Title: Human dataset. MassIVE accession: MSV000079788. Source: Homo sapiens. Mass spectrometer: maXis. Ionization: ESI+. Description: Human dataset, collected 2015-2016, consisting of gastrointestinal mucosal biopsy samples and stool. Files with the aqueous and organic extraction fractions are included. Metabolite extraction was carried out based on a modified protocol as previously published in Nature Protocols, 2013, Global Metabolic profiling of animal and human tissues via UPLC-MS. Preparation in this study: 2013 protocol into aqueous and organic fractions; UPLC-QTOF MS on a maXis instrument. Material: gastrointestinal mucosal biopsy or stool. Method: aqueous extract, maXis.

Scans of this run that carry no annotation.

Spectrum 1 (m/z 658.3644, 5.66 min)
# Peak m/z	norm. int.
102.0647	18
133.0818	100
138.0311	12
144.0719	85
147.0338	17
155.0943	18
160.0388	12
166.0847	87
177.1071	95
178.1088	15
188.0970	48
210.1096	29
221.1320	33
232.1232	22
254.1368	11
331.1651	13
481.2505	14
523.2571	13

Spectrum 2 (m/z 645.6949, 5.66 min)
# Peak m/z	norm. int.
102.0639	39
117.0876	10
124.0772	30
131.0658	9
133.0823	100
134.0871	12
144.0733	56
146.0895	24
155.0948	32
166.0849	27
168.1014	20
175.0917	7
177.1068	72
178.1092	11
188.0973	9
199.1186	15
221.1321	23
393.1996	9

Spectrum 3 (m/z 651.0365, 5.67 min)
# Peak m/z	norm. int.
102.0648	31
124.0769	31
131.0636	10
133.0817	100
134.0844	12
144.0726	28
146.0891	33
155.0953	17
166.0851	20
168.1027	12
174.0683	6
177.1073	66
188.0974	20
199.1210	7
219.1208	6
221.1317	19
419.2160	8
595.3083	6

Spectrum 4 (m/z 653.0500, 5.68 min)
# Peak m/z	norm. int.
102.0650	51
111.0696	6
113.0560	7
117.0880	6
124.0777	31
131.0669	8
133.0834	100
137.0585	5
144.0739	9
146.0898	25
155.0954	23
166.0879	8
168.1033	7
175.0919	9
177.1082	54
178.1116	6
199.1189	4
221.1344	9

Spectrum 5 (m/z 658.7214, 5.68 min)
# Peak m/z	norm. int.
102.0654	24
111.0713	7
124.0776	28
131.0666	5
133.0826	100
144.0741	27
146.0918	16
155.0955	19
166.0878	18
167.0924	6
175.0928	6
177.1085	71
188.1008	14
190.1138	5
199.1217	7
210.1075	5
221.1340	15
481.2559	7

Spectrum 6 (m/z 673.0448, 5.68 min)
# Peak m/z	norm. int.
102.0662	11
124.0775	28
133.0829	89
134.0884	12
138.0320	12
144.0733	100
146.0918	24
147.0351	11
155.0960	13
166.0856	91
177.1083	87
188.0992	39
210.1127	42
221.1347	34
254.1390	11
287.1406	12
331.1641	15
393.1953	11

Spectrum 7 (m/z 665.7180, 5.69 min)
# Peak m/z	norm. int.
102.0655	30
124.0790	26
133.0831	100
134.0858	14
144.0735	35
146.0915	17
155.0955	20
166.0860	51
174.0690	10
175.0916	15
177.1082	69
178.1112	10
188.1000	12
221.1332	26
287.1363	7
437.2255	8
539.9949	8
622.0165	57

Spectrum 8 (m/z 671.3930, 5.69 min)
# Peak m/z	norm. int.
102.0659	19
124.0793	24
131.0652	16
133.0832	100
144.0734	76
146.0917	13
155.0952	17
166.0865	60
168.1023	20
175.0947	23
177.1088	86
188.0993	31
210.1129	21
221.1356	23
232.1283	16
254.1365	15
265.1605	12
657.3593	13

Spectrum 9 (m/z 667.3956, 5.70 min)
# Peak m/z	norm. int.
102.0662	37
111.0724	11
117.0898	7
124.0788	31
131.0675	9
133.0841	100
134.0883	8
144.0760	11
146.0926	23
155.0982	20
166.0887	11
168.1044	8
175.0935	9
177.1102	41
178.1124	11
221.1353	12
622.0228	41
623.0224	10

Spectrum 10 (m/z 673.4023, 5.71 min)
# Peak m/z	norm. int.
102.0666	32
111.0716	8
120.0796	10
124.0791	31
129.0971	7
133.0852	100
134.0861	7
144.0764	40
146.0910	14
166.0878	15
175.0997	9
177.1101	59
178.1148	8
188.0995	7
190.1170	8
199.0881	9
221.1351	23
266.1639	9

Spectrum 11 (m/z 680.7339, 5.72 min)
# Peak m/z	norm. int.
102.0665	15
117.0906	10
120.0784	9
129.1010	11
133.0843	100
137.0624	9
144.0746	39
146.0919	18
155.0977	38
156.0714	9
166.0884	26
168.1015	9
177.1100	52
178.1127	9
199.1236	11
221.1360	27
265.1625	13
551.2982	8

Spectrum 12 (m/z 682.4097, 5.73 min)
# Peak m/z	norm. int.
102.0667	31
113.0598	12
124.0806	37
131.0690	9
133.0854	100
144.0772	15
146.0929	22
155.0992	12
166.0935	10
168.1054	10
175.0943	13
177.1117	39
178.1139	10
199.1260	10
221.1375	16
232.1290	7
283.1729	9
622.0281	7

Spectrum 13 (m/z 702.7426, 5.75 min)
# Peak m/z	norm. int.
120.0806	18
124.0812	40
129.1007	38
133.0856	71
134.0877	29
144.0740	39
145.0844	17
146.0934	35
155.0971	18
166.0888	35
168.1079	16
177.1101	100
178.1151	18
188.1027	29
232.1278	17
254.1412	18
481.2589	16
499.2379	15

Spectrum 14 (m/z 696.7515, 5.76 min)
# Peak m/z	norm. int.
102.0670	34
110.0712	8
117.0926	7
120.0796	7
124.0823	23
129.0994	19
133.0857	100
144.0770	10
146.0924	26
155.0991	24
166.0856	13
177.1107	34
178.1152	10
188.0997	8
199.0860	9
221.1363	11
226.1538	7
265.1643	11

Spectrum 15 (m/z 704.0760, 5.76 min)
# Peak m/z	norm. int.
102.0691	34
117.0928	17
120.0790	20
124.0789	14
129.1009	21
133.0864	100
136.0758	17
144.0762	33
146.0946	35
155.1023	21
166.0887	13
177.1102	66
178.1165	14
188.1060	30
199.1234	22
221.1360	14
644.0101	28
645.0305	19

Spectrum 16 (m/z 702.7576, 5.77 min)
# Peak m/z	norm. int.
124.0809	23
129.1034	31
133.0861	100
134.0887	21
136.0701	16
143.1156	18
144.0772	23
146.0917	47
149.0725	19
155.0992	21
159.0886	17
169.1312	19
177.1124	24
188.1006	18
190.1179	33
202.1250	16
222.1501	17
644.0040	32

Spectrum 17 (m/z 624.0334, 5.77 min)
# Peak m/z	norm. int.
477.9887	5
540.0057	12
622.0290	100

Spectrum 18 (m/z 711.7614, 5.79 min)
# Peak m/z	norm. int.
102.0696	27
110.0726	20
112.0851	19
117.0889	22
124.0790	25
129.1016	46
129.1257	20
133.0861	100
136.0707	20
144.0773	30
146.0917	20
155.0980	37
159.0932	20
166.0920	23
177.1119	61
243.1410	29
377.1354	20
441.1906	20

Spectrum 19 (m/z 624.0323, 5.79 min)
# Peak m/z	norm. int.
477.9877	6
540.0055	12
558.0145	5
622.0293	100

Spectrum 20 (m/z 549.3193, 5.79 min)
# Peak m/z	norm. int.
102.0681	31
111.0396	21
124.0778	29
133.0860	100
144.0763	48
146.0962	23
168.1046	19
175.0970	16
177.1116	56
178.1132	21
221.1382	18
283.1718	16
305.1555	17
391.1976	18
393.2022	24
481.2611	24
525.2855	17
526.2838	16

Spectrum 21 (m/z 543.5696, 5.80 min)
# Peak m/z	norm. int.
102.0677	33
124.0800	43
131.0694	15
133.0862	100
134.0899	16
138.0291	11
146.0923	38
155.0975	17
166.0891	15
168.1039	21
175.1003	15
177.1110	80
221.1360	27
232.1296	15
240.1109	11
265.1628	16
284.1360	11
493.9979	12

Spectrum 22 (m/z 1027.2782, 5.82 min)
# Peak m/z	norm. int.
126.0497	19
141.1002	33
159.0915	24
169.0996	60
173.1252	16
215.1387	16
223.1540	18
226.1213	21
229.1142	17
244.1254	19
314.1255	17
339.2085	23
344.1982	16
350.1689	100
351.1699	24
421.2025	22
422.2082	16
612.2836	19

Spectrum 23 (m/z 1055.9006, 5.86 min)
# Peak m/z	norm. int.
199.1461	23
212.1017	53
216.0981	100
242.1496	29
243.1309	18
260.1604	38
283.1373	20
325.1839	54
326.1931	21
330.1646	35
347.1900	39
348.1942	19
396.2233	20
438.2645	20
513.2631	19
526.3235	21
711.3979	19
784.4482	43

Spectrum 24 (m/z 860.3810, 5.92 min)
# Peak m/z	norm. int.
120.0804	39
129.1013	37
136.0757	36
141.1065	22
155.0807	33
159.0916	17
166.0859	21
201.1230	20
217.1388	16
246.1172	16
266.1176	16
270.1165	21
276.1648	21
498.2125	16
585.3177	19
592.3794	21
622.0298	21
860.3812	100

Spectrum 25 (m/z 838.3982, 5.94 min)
# Peak m/z	norm. int.
104.0526	74
110.0733	21
120.0794	52
129.1003	58
136.0759	38
187.1028	20
217.0854	32
245.0951	100
249.1187	24
279.1727	33
284.1526	20
316.1642	41
344.1624	78
345.1678	22
413.1828	35
429.1871	23
542.2271	50
544.2289	21

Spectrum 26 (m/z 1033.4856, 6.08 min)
# Peak m/z	norm. int.
120.0782	39
129.1015	28
143.1202	21
213.1666	22
256.1660	28
257.1228	21
259.0925	85
301.1049	67
301.1481	30
430.1461	100
431.1493	24
515.2344	25
543.2311	86
589.2844	21
614.2650	69
615.2682	24
660.3843	37
685.2985	67

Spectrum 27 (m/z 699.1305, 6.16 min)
# Peak m/z	norm. int.
110.0708	68
120.0798	33
129.1018	21
132.1000	28
169.0965	17
185.1283	20
223.1552	27
231.1705	40
237.0990	17
251.1508	29
270.1419	19
280.1396	100
281.1416	50
298.1397	19
299.1385	23
365.2287	34
393.2219	56
394.2256	18

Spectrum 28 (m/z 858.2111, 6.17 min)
# Peak m/z	norm. int.
120.0818	93
129.1010	100
136.0760	64
139.0492	40
148.0619	31
154.0478	25
159.0908	34
183.0748	29
186.1238	31
202.0830	25
204.0855	33
227.1186	27
230.1151	25
231.1185	25
235.1147	29
277.1366	28
280.1389	29
295.1414	31

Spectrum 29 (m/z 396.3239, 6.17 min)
# Peak m/z	norm. int.
96.9551	8
114.9612	10
115.9544	8
173.0128	10
192.1460	8
204.0574	10
209.9689	8
213.1695	8
247.9393	9
252.1979	8
258.0908	8
269.1147	8
272.9368	9
313.1928	8
314.2024	9
326.7605	8
330.1721	13
396.3214	100

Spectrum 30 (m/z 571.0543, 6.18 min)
# Peak m/z	norm. int.
104.0516	27
110.0705	86
129.1015	43
136.0731	17
172.1141	41
173.1239	19
197.1244	18
203.1017	33
204.1054	18
215.1365	31
217.1361	100
229.1164	15
231.0967	27
240.1336	18
266.1596	47
310.1750	14
311.1718	15
447.2346	16

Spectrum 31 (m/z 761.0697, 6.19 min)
# Peak m/z	norm. int.
104.0518	37
129.1017	39
136.0732	66
141.1003	42
172.1156	63
199.1746	34
201.1229	39
215.1373	40
217.1363	100
223.1530	30
226.1536	32
231.0973	59
240.1341	34
245.1337	65
258.1453	32
266.1602	43
310.1797	37
447.2345	34

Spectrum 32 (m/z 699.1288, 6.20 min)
# Peak m/z	norm. int.
110.0713	43
120.0790	48
129.0997	34
132.1019	40
169.0963	16
183.1215	15
185.1260	19
189.0851	19
223.1503	30
251.1490	23
262.1242	20
280.1401	100
298.1382	18
393.2231	56
397.2089	19
420.2048	19
445.2112	18
561.3077	17

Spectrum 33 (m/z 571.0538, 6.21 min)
# Peak m/z	norm. int.
110.0714	66
129.1022	36
136.0755	38
169.1316	21
172.1140	78
173.1209	22
187.1088	22
197.1266	41
203.1010	42
215.1389	43
217.1362	100
218.1377	22
231.0965	34
245.1347	21
266.1594	50
284.1011	24
301.1304	33
447.2404	24

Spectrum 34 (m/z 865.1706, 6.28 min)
# Peak m/z	norm. int.
104.0645	21
110.0696	37
120.0791	60
129.1020	100
136.0760	43
157.0600	29
159.0937	25
166.0859	25
169.1311	22
231.1157	22
300.1766	25
329.1852	23
340.1895	20
357.1240	22
600.3017	21
669.3559	22
670.3727	20
674.3278	20

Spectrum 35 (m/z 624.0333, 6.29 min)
# Peak m/z	norm. int.
477.9886	6
540.0051	11
558.0170	5
622.0295	100

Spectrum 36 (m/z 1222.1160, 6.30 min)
# Peak m/z	norm. int.
138.0828	11
141.1020	21
159.0934	17
169.0980	82
217.0848	14
240.1337	22
253.1154	15
268.1655	24
332.1654	17
350.1696	100
351.1729	27
391.1590	24
421.2016	28
422.2201	19
622.0281	14
657.3352	12
841.8219	12
1219.2134	11

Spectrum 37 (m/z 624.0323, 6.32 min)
# Peak m/z	norm. int.
477.9887	6
540.0051	13
558.0160	4
622.0291	100

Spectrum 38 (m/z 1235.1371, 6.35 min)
# Peak m/z	norm. int.
104.0503	39
110.0683	29
120.0796	90
129.1002	33
153.0995	36
191.1165	32
201.1057	38
219.1120	31
229.0983	100
271.1045	26
341.1449	33
349.1523	28
376.1662	73
454.2242	32
489.2516	59
588.3253	52
763.9077	32
1029.0326	26

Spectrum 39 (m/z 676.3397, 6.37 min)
# Peak m/z	norm. int.
104.0524	47
120.0800	16
129.1017	50
159.0909	27
188.0696	97
203.1200	31
205.0968	32
217.0815	42
245.0942	100
246.0954	22
316.1670	14
344.1629	49
345.1645	16
364.1501	52
413.1848	16
431.1956	14
532.2879	18
542.2257	15

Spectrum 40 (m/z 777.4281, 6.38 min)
# Peak m/z	norm. int.
110.0708	34
120.0810	100
129.1010	36
132.1012	26
136.0744	33
159.0901	37
172.0648	24
173.1290	59
195.0860	31
201.1224	55
209.1030	28
226.1539	28
240.1340	32
243.1434	24
296.1899	26
298.1384	36
411.2221	24
494.2827	24

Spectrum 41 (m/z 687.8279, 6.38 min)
# Peak m/z	norm. int.
104.0519	52
129.1012	24
159.0924	24
172.1100	16
187.1021	15
188.0688	45
203.1222	16
205.0960	39
206.0979	13
217.0845	19
245.0948	100
276.1350	15
298.1125	17
344.1611	27
364.1482	17
413.1820	13
532.2911	13
687.8318	39

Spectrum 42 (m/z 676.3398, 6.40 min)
# Peak m/z	norm. int.
104.0528	59
120.0804	19
129.1018	42
159.0914	13
188.0701	73
203.1204	18
205.0963	45
217.0823	31
242.1851	16
245.0950	100
276.1332	14
300.1362	10
316.1656	10
344.1626	32
364.1494	29
413.1840	15
532.2868	17
542.2259	16

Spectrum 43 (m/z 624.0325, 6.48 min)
# Peak m/z	norm. int.
477.9868	5
540.0063	11
558.0159	5
622.0290	100

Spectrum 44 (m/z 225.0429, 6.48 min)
# Peak m/z	norm. int.
110.0677	20
118.9393	17
126.9799	17
145.9274	19
164.9861	18
173.9999	18
175.9773	27
190.9998	92
192.0019	36
192.9943	20
194.9559	17
196.9802	24
207.0304	80
209.0109	98
210.0088	64
211.0069	24
217.9645	20
225.0425	100

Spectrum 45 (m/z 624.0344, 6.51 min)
# Peak m/z	norm. int.
477.9887	7
540.0044	15
558.0156	5
622.0292	100

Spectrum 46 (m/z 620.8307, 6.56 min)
# Peak m/z	norm. int.
125.9919	7
217.1363	10
289.9416	7
311.9475	6
331.9548	17
333.9489	6
351.9591	7
393.9691	26
413.9779	16
415.9717	20
455.9874	22
457.9827	8
475.9928	22
477.9877	39
478.9875	8
540.0048	100
541.0081	12
558.0148	39

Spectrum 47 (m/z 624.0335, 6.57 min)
# Peak m/z	norm. int.
477.9890	5
540.0052	13
558.0159	4
622.0294	100

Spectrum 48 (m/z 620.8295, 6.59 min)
# Peak m/z	norm. int.
217.1373	9
269.9356	6
289.9423	8
331.9532	12
351.9598	11
352.9438	6
353.9561	6
393.9695	29
413.9768	16
415.9716	17
455.9877	18
457.9815	10
475.9933	27
477.9879	41
478.9904	6
540.0056	100
541.0084	11
558.0153	35

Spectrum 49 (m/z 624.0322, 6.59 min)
# Peak m/z	norm. int.
477.9883	5
540.0061	12
558.0148	4
622.0294	100

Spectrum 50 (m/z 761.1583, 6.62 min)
# Peak m/z	norm. int.
102.0541	25
110.0697	33
120.0795	42
129.1023	100
136.0751	37
167.0849	20
172.1140	28
187.1125	32
197.1317	25
200.1407	21
215.1396	29
216.0999	20
217.1359	49
231.0912	20
231.1155	22
240.1330	22
251.1264	27
341.1481	21

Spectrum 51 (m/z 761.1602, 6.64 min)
# Peak m/z	norm. int.
102.0572	36
110.0705	51
129.1013	100
130.1041	32
136.0744	63
157.1375	23
183.1185	22
187.0708	23
197.1277	25
213.0885	23
215.1396	38
217.1338	40
231.1238	21
240.1313	40
258.1259	23
331.1553	22
354.2080	27
465.2350	23

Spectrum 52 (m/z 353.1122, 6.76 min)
# Peak m/z	norm. int.
93.9873	4
102.9928	4
111.9981	7
121.0034	6
130.0087	12
139.0135	9
149.0223	19
167.9957	15
177.0007	26
186.0057	42
195.0111	100
204.0163	39
207.0304	5
209.0273	8
214.0365	5
223.0418	15
251.0212	5
269.0309	4

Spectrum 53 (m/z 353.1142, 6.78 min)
# Peak m/z	norm. int.
102.9939	8
111.9990	7
121.0033	9
130.0087	12
139.0154	9
149.0225	24
167.9957	12
177.0012	23
186.0065	38
195.0121	100
196.0139	5
204.0170	54
207.0314	9
209.0275	7
223.0435	14
225.0434	5
251.0215	7
269.0301	5

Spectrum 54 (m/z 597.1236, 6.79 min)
# Peak m/z	norm. int.
207.0323	9
233.0130	7
245.0812	5
251.0208	11
269.0318	12
281.0488	50
282.0495	7
299.0590	100
300.0627	17
317.0699	21
318.0698	5
375.0317	5
393.0429	10

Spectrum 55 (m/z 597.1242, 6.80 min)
# Peak m/z	norm. int.
207.0348	7
223.9893	5
225.0425	8
243.0545	7
251.0249	9
269.0329	29
270.0334	5
281.0496	48
282.0515	9
287.0493	5
299.0602	100
300.0615	13
301.0628	5
317.0694	28
318.0689	6
375.0393	7
393.0411	13
394.0572	6

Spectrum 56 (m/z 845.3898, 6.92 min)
# Peak m/z	norm. int.
115.0871	33
120.0782	40
129.1020	70
136.0748	85
137.0762	35
159.0922	100
172.1128	30
173.1260	42
181.0945	26
182.0794	51
199.1026	29
217.1345	34
243.1366	28
258.1078	38
286.1378	39
401.2322	28
464.2472	26
622.0323	26

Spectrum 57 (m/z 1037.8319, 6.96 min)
# Peak m/z	norm. int.
104.0520	47
120.0807	44
147.1129	23
159.0903	21
217.0861	27
226.0803	16
245.0947	100
246.1797	18
316.1703	20
344.1606	45
346.1543	20
347.2277	16
413.1799	30
475.2885	23
542.2233	28
574.3691	20
707.3002	19
1037.8359	42

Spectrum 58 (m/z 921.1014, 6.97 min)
# Peak m/z	norm. int.
110.0672	34
120.0820	100
129.1013	70
136.0744	57
137.0775	30
147.0757	37
159.0900	52
168.0654	27
169.1304	32
197.1295	32
211.1449	27
215.1409	26
217.0942	26
240.0946	29
292.1666	27
340.1870	32
362.1807	26
413.2071	28

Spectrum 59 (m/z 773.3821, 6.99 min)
# Peak m/z	norm. int.
110.0708	36
120.0826	55
129.1019	100
136.0767	30
147.0775	34
155.0814	26
173.1282	32
183.1148	29
183.1485	30
200.1354	27
201.1250	44
203.0715	30
203.1216	37
216.1435	32
245.0962	36
292.1277	26
456.2625	27
539.3259	38

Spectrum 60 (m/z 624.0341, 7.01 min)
# Peak m/z	norm. int.
477.9885	7
540.0055	16
558.0149	5
622.0295	100
